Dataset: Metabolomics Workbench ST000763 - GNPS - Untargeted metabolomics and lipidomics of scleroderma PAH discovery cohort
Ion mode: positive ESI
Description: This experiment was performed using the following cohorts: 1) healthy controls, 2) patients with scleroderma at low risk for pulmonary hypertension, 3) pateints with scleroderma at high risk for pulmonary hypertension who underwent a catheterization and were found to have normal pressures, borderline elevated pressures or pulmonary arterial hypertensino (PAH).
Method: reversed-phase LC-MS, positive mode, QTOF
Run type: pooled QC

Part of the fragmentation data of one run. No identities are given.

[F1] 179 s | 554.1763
```text
    207.0329=120
    223.0633=271
    267.0002=213
    281.0522=239
    297.0840=50
    341.0193=42
    355.0700=715
    371.1009=999
    420.1835=53
    429.0904=33
    519.1395=62
    537.1521=101
    554.1752=236
```

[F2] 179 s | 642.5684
```text
    111.1175=13
    119.0871=20
    179.1393=13
    211.1617=15
    245.2235=48
    263.2359=99
    281.2471=249
    299.2527=50
    299.2678=18
    317.2689=132
    326.3114=44
    361.2215=21
    361.2407=13
    362.2368=33
    419.3554=21
    561.4861=16
    579.4867=29
    597.5029=23
    607.4733=13
    607.5220=21
    625.4589=17
    642.5660=999
```

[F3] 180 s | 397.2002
```text
    117.0727=237
    119.0873=999
    135.0851=127
```

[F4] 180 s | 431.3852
```text
    81.0718=26
    88.1163=36
    117.0719=31
    119.0841=10
    121.1033=21
    131.0899=44
    147.1141=12
    149.1299=23
    173.1342=280
    175.1478=69
    193.1604=86
    198.1842=13
    209.1549=96
    226.1735=100
    228.1918=114
    228.2006=58
    244.1904=272
    244.2576=119
    333.2243=52
    386.3138=75
    431.3888=999
```

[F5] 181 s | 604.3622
```text
    74.0987=258
    88.1152=36
    119.0840=63
    133.0627=33
    399.1631=77
    531.2721=497
    544.3662=45
    587.3243=595
    604.3688=999
```

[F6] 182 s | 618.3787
```text
    88.1138=410
    161.1319=54
    263.1161=24
    337.2362=17
    338.2417=16
    435.1586=24
    531.2729=74
    573.3145=64
    618.3777=999
```

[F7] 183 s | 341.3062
```text
    59.0628=795
    81.0712=138
    85.0658=176
    88.1142=202
    91.0576=158
    102.0914=112
    143.1592=132
    152.0613=197
    165.0710=493
    168.0547=96
    211.0381=107
    215.0222=180
    228.0880=111
    229.0394=446
    239.2392=114
    240.1483=114
    257.1199=118
    263.2297=189
    265.0584=120
    281.2454=103
    323.2247=696
    341.3093=999
```

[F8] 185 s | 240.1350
```text
    85.0414=410
    127.0865=457
    156.0789=85
    180.9742=138
    198.0894=96
    198.1143=48
    240.1372=999
```

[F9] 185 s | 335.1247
```text
    149.0278=118
    335.1264=999
```

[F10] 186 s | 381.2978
```text
    185.0982=34
    323.2258=663
    381.2993=999
```

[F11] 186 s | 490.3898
```text
    55.0569=106
    100.1129=999
    233.1501=272
    310.2427=63
    371.2417=137
    389.2642=281
    391.2871=212
    414.3469=218
    432.3721=297
    455.3229=228
    472.2594=155
    472.3913=155
```

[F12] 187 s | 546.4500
```text
    104.1067=94
    146.9816=50
    184.0735=43
    321.2395=32
    322.2388=50
    341.3044=55
    487.2793=999
    500.4434=64
    528.4050=34
    529.4317=72
```

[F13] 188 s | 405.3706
```text
    59.0663=64
    71.0881=18
    81.0744=19
    95.0905=27
    105.0758=14
    109.1043=29
    143.1532=17
    253.2541=33
    320.2075=25
    322.2158=135
    323.2208=50
    323.2327=226
    327.2238=51
    327.2871=89
    345.2009=26
    345.2271=26
    345.3105=52
    363.2052=40
    370.2855=54
    388.2886=55
    405.3740=999
```

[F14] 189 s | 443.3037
```text
    309.2081=460
    323.2259=999
    383.2471=164
```

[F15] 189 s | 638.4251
```text
    59.0626=215
    59.0873=13
    294.2001=18
    337.0236=7
    363.1725=42
    433.1573=19
    582.2189=63
    582.2551=62
    585.4601=9
    593.3538=94
    620.4382=21
    621.2722=21
    621.3071=117
    621.3453=9
    638.4270=999
```

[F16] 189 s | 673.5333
```text
    329.2423=999
    367.2805=169
    389.2625=45
    613.4955=36
    673.5334=510
```

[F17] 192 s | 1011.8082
```text
    309.2129=37
    653.4997=24
    667.5182=758
    727.5393=107
    951.7286=33
    951.7841=31
    1011.8073=999
```

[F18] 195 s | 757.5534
```text
    367.2843=48
    413.2660=999
    757.5547=354
```

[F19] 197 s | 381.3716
```text
    102.1300=306
    127.0851=136
    142.0797=157
    172.9425=289
    196.0632=139
    211.1112=144
    260.9603=258
    280.1682=239
    280.2027=313
    294.1784=170
    298.1392=228
    298.1706=285
    298.1884=152
    321.2130=532
    322.1508=138
    322.2007=158
    323.2231=999
    339.2312=182
    363.3166=252
    363.3647=199
    364.3203=294
    381.3690=688
```

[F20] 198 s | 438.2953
```text
    113.0002=182
    169.0262=864
    239.1460=36
    421.2723=999
    438.2971=242
```

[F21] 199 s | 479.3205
```text
    59.0628=196
    88.1130=999
    89.1159=218
    479.3247=471
```

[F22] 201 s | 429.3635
```text
    59.0631=999
    88.1159=413
    101.1153=121
    102.1268=546
    103.1274=122
    165.0853=450
    309.1755=158
    383.3255=176
    394.3732=238
    429.3576=850
```

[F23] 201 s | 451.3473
```text
    59.0627=693
    60.0669=147
    60.0844=110
    150.0309=174
    309.2078=63
    350.2403=999
    368.1951=137
    392.2724=211
    392.2934=282
    393.2892=494
    416.3509=581
    433.3730=864
```

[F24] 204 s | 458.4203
```text
    88.1129=999
    286.1678=88
    286.1845=88
    315.1842=154
    324.1944=31
    325.2996=125
    338.2035=160
    339.3211=320
    398.2802=104
    398.2947=205
    441.3242=255
```

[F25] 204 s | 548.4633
```text
    119.0869=244
    133.0641=54
    145.1002=44
    251.2009=55
    263.1337=57
    279.2306=51
    307.1285=35
    397.2032=105
    411.1751=94
    531.2747=999
    531.4433=161
    548.4594=45
```

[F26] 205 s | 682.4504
```text
    59.0651=102
    119.0868=150
    133.0652=183
    237.1577=126
    237.1802=58
    279.1312=31
    307.1228=82
    397.2019=56
    411.1802=57
    441.1917=236
    531.2751=762
    545.2561=327
    609.2618=104
    622.2366=70
    637.3315=908
    664.4017=72
    665.3447=999
    680.2239=98
    682.4575=729
```

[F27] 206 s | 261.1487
```text
    83.0019=67
    88.1203=69
    98.9770=999
    99.9790=358
    139.0006=58
    140.0031=398
    141.0047=367
    141.0418=131
    158.9970=232
    159.0325=286
    159.9663=31
    160.0011=248
    160.0359=170
    182.9839=33
    200.0534=121
    201.0145=35
    201.0554=122
    201.0840=174
    219.1241=32
    220.0929=132
```

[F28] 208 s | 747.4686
```text
    163.1135=41
    177.0908=80
    178.0946=33
    276.0975=117
    382.1443=52
    400.1489=56
    438.2094=70
    456.2068=45
    506.1943=444
    544.2502=43
    562.2571=438
    618.3182=999
    674.3813=411
    687.3400=32
    687.3573=34
    729.5216=70
    729.5462=50
    730.4383=220
    730.4654=49
    747.4725=839
```

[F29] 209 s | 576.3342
```text
    119.0857=275
    133.0648=78
    235.1472=36
    263.1303=46
    307.1147=57
    397.2003=145
    411.1770=33
    531.2731=999
    576.3295=817
```

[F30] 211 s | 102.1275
```text
    58.0685=36
    60.0478=451
    60.0841=249
    74.0992=29
    102.1295=999
```

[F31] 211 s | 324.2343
```text
    83.0936=43
    88.1147=89
    98.9792=95
    112.0778=302
    123.1178=53
    146.0680=111
    219.9900=71
    223.1047=782
    236.1279=146
    239.1517=221
    262.9821=231
    279.0975=755
    282.1815=999
```

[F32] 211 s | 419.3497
```text
    57.0760=210
    85.1017=128
    110.1052=73
    121.1058=229
    149.0237=999
    234.1379=319
    401.3359=268
```

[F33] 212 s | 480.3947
```text
    88.1133=630
    89.1168=260
    90.1188=23
    207.0317=29
    223.0646=38
    239.1496=58
    281.0538=26
    372.9554=20
    427.3672=21
    445.3719=48
    463.4002=342
    480.3979=999
```

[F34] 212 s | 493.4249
```text
    102.1281=999
    103.0856=62
    103.1314=305
    251.0512=40
    307.1040=37
    308.1059=37
    363.1753=70
    364.1794=123
    420.2397=47
    476.2972=173
```

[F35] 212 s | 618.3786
```text
    88.0765=9
    88.1132=227
    359.1636=8
    441.3258=19
    557.1559=7
    558.1741=11
    558.2125=29
    559.1699=18
    573.3008=14
    573.3177=11
    577.2107=11
    618.3804=999
```

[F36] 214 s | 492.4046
```text
    101.1080=41
    102.1282=999
    307.1086=42
    363.1700=95
    419.2343=72
    475.2956=125
    492.4058=585
```

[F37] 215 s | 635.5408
```text
    59.0629=145
    163.1134=79
    184.0756=60
    219.1756=326
    223.0475=74
    245.0982=66
    279.1213=105
    355.2220=114
    361.0976=59
    417.1607=91
    467.1381=251
    523.1652=40
    523.2051=430
    548.3051=46
    548.3613=46
    575.3531=222
    575.4035=406
    579.2665=999
    597.4050=48
    618.3478=64
    626.9604=62
    635.5342=744
```

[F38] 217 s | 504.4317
```text
    88.1141=53
    119.0858=37
    133.0625=48
    165.0898=98
    187.1457=58
    205.1216=50
    261.9690=42
    324.2284=42
    327.2858=77
    337.2051=31
    353.2030=36
    391.2819=56
    428.3656=999
    446.3713=440
    469.3478=238
    487.2670=51
    487.3592=77
    504.4245=395
```

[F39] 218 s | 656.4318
```text
    88.1131=173
    219.1770=50
    266.1765=58
    309.0501=76
    413.2794=38
    582.2479=131
    583.2267=75
    583.2488=367
    594.2634=76
    595.4079=45
    596.2097=45
    596.3778=76
    596.4067=246
    597.4182=61
    600.2116=46
    638.3860=63
    639.3073=999
    639.3337=392
    639.3946=78
    639.4589=78
    639.5070=47
    656.4307=945
```

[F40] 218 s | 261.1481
```text
    98.9764=999
    99.9811=274
    140.0008=114
    141.0058=211
    141.0369=208
    158.9948=366
    159.0318=395
    160.0305=82
    177.0709=43
```

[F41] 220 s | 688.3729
```text
    89.0650=90
    105.0683=30
    133.0862=180
    149.0215=107
    285.1712=173
    341.0137=81
    403.2068=88
    431.2052=61
    431.2252=101
    431.2342=101
    431.2527=61
    503.3066=329
    551.2828=746
    625.4019=257
    625.4203=37
    653.1368=112
    653.2803=150
    671.3376=544
    671.3580=76
    671.3704=190
    671.4805=38
    688.3735=999
```

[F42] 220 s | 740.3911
```text
    88.1136=132
    184.0699=7
    350.3371=16
    413.2639=25
    414.2684=37
    522.2656=10
    651.3049=11
    683.2241=17
    699.2446=195
    740.3916=999
```

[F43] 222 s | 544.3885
```text
    88.1123=214
    227.0857=53
    413.2622=53
    484.1241=39
    484.1784=58
    509.3489=59
    544.3911=999
```

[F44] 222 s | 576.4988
```text
    81.0726=41
    135.1178=34
    137.1320=34
    223.1683=41
    279.2303=442
    291.2264=34
    305.2480=35
    319.2588=32
    357.3145=50
    375.3272=39
    389.3385=46
    523.4518=125
    531.2830=76
    541.4479=45
    541.4666=155
    558.4440=38
    559.4733=999
    576.4942=761
```

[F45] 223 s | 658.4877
```text
    133.0679=27
    177.0913=276
    268.1937=29
    459.2595=46
    473.2549=13
    573.4656=19
    598.3163=10
    598.4272=119
    641.4769=10
    656.2242=10
    658.4860=999
```

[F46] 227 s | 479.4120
```text
    88.1130=999
    89.1160=253
```

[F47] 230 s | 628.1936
```text
    207.0322=72
    223.0628=253
    241.0735=31
    266.9984=208
    281.0510=194
    297.0815=74
    341.0180=184
    355.0699=935
    371.1016=999
    429.0879=165
    445.1194=274
    593.1573=72
    611.1695=54
    628.1926=629
```

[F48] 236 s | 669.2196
```text
    59.0627=188
    119.0885=6
    128.9520=8
    219.1742=173
    235.1494=9
    279.0943=55
    279.1192=6
    279.1570=12
    413.2705=11
    414.2708=17
    414.2796=8
    415.2132=11
    596.3698=55
    597.4372=46
    609.2079=7
    609.3253=23
    609.3723=14
    616.1766=60
    633.3711=9
    633.4510=14
    637.4152=7
    669.2235=999
```

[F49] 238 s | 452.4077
```text
    59.0631=105
    60.0836=50
    89.0624=35
    93.0704=33
    107.0842=31
    109.1049=32
    133.0835=44
    153.1281=30
    174.1506=47
    239.1491=197
    265.2542=52
    319.2593=34
    389.3735=61
    399.3643=139
    417.3740=999
    435.3419=48
    435.3799=735
```

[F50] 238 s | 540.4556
```text
    60.0832=128
    88.1134=44
    89.0623=89
    102.1288=999
    105.0308=72
    207.0368=169
    225.0683=106
    241.2161=37
    283.0583=119
    327.1990=170
    327.2144=43
    413.2644=399
    445.4153=149
    463.4443=203
    477.4041=86
    496.3113=455
    523.4376=323
```

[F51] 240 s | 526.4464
```text
    88.1135=415
    133.0908=53
    177.1633=14
    184.0713=29
    221.1301=16
    327.1961=57
    341.1734=50
    375.2605=20
    406.2386=14
    413.2514=29
    413.2797=24
    441.3507=29
    473.4130=23
    473.4296=50
    491.4428=49
    509.4044=24
    509.4416=66
    509.4672=24
    526.4411=999
```

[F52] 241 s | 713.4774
```text
    163.1083=70
    163.1184=25
    219.1729=103
    321.2379=21
    413.2662=24
    472.2093=25
    472.2272=96
    528.2706=335
    530.4646=18
    553.3243=37
    584.3356=38
    593.3816=28
    609.3702=19
    639.4308=20
    653.3446=30
    653.4051=149
    653.4547=20
    654.4399=90
    713.4846=999
```

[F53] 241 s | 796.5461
```text
    184.0734=189
    737.4809=49
    778.5338=877
    796.5429=999
```

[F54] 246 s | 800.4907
```text
    59.0635=45
    149.0238=21
    184.0735=75
    391.2852=54
    392.2863=74
    393.2899=44
    782.5663=380
    800.4934=999
```

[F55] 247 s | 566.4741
```text
    88.1127=110
    161.1329=31
    369.3524=999
```

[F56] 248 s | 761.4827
```text
    143.1546=22
    179.1078=33
    219.1747=728
    744.4600=51
    761.4827=999
```

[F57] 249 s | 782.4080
```text
    184.0725=100
    241.0616=7
    392.1770=9
    413.2716=7
    593.5111=11
    599.4988=25
    639.3065=6
    639.4367=9
    660.1597=9
    676.3830=6
    686.2914=9
    720.2260=25
    721.3268=6
    722.1431=28
    722.3856=25
    738.3542=12
    751.2881=9
    764.5218=52
    765.3071=10
    779.8989=6
    782.4171=999
```

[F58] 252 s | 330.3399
```text
    88.1153=56
    91.0553=699
    149.0235=999
    205.0868=442
    239.0662=36
    295.2239=35
    313.1447=860
```

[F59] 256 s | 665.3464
```text
    88.1159=18
    119.0844=183
    129.0524=13
    131.0879=13
    133.0650=192
    219.1711=17
    235.1493=62
    237.1647=184
    251.1465=18
    279.1137=13
    279.1275=51
    307.1191=64
    411.1821=135
    413.1988=57
    429.1968=29
    441.1896=38
    531.2797=59
    545.2566=71
    603.4345=47
    620.3145=23
    621.2569=23
    665.3514=999
```

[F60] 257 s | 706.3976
```text
    88.1128=247
    184.0694=18
    184.0800=18
    316.2125=23
    413.2837=12
    438.2054=20
    586.3704=16
    613.3999=24
    617.1775=24
    621.4081=49
    643.4028=33
    644.1763=17
    646.1660=17
    646.2970=41
    648.5105=85
    671.4221=17
    671.4678=25
    706.3987=999
```

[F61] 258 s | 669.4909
```text
    59.0630=8
    146.9811=8
    279.0936=14
    486.4247=131
    610.4194=236
    669.4890=999
```

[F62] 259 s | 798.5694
```text
    149.0228=183
    167.0346=61
    184.0728=221
    279.1573=74
    391.2854=839
    615.4858=31
    739.4718=68
    780.5502=943
    798.5591=999
```

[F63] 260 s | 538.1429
```text
    191.0001=53
    207.0324=566
    223.0647=999
    281.0509=952
    297.0799=119
    299.0630=261
    415.0343=38
    503.1006=61
    503.1228=61
    521.1194=294
    538.1499=410
```
